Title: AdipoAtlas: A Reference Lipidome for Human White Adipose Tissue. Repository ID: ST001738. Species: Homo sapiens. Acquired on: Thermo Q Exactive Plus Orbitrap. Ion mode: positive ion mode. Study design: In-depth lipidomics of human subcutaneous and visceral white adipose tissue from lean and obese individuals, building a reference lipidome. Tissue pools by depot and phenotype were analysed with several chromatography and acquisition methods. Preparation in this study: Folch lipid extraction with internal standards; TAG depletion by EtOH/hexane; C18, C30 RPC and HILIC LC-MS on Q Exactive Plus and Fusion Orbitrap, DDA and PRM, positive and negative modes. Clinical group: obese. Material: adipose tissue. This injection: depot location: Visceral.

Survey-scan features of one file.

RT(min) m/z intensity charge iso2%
4.05 368.425 4.3e6 1 4
4.06 728.558 2.2e7 1 -
4.06 740.521 8.9e6 1 5
4.06 731.577 3.1e6 - -
4.08 158.012 4.4e6 - -
4.11 700.527 2.8e7 1 -
4.11 730.575 6.5e6 - -
4.11 211.012 4.0e6 - -
4.12 157.975 2.2e7 - -
4.14 702.543 1.7e7 1 -
4.14 181.028 4.6e6 - -
4.15 158.012 5.2e6 - -
4.16 157.975 2.2e7 - -
4.17 744.553 2.2e7 1 -
4.17 298.347 2.1e7 1 2
4.17 746.569 1.2e7 1 12
4.17 742.538 6.9e6 1 -
4.17 199.999 3.9e6 - -
4.17 379.208 3.8e6 - -
4.18 211.012 4.5e6 - -
4.18 312.362 2.7e6 1 -
4.19 199.039 3.5e6 - -
4.20 716.522 8.4e6 1 -
4.22 157.975 2.2e7 - -
4.22 336.289 2.7e6 1 -
4.23 158.027 2.8e6 - -
4.24 304.300 2.7e6 1 -
4.25 718.538 1.4e7 1 11
4.25 181.028 6.1e6 - -
4.26 284.331 4.8e6 1 3
4.29 181.028 6.4e6 - -
4.42 211.012 5.0e6 - -
4.46 158.012 1.2e7 - -
4.46 211.012 5.1e6 - -
4.46 400.378 3.7e6 1 3
4.47 421.259 4.5e6 2 -
4.48 379.248 4.4e6 2 -
4.52 157.975 2.5e7 - -
4.52 159.970 9.6e6 - -
4.53 175.985 6.3e6 - -
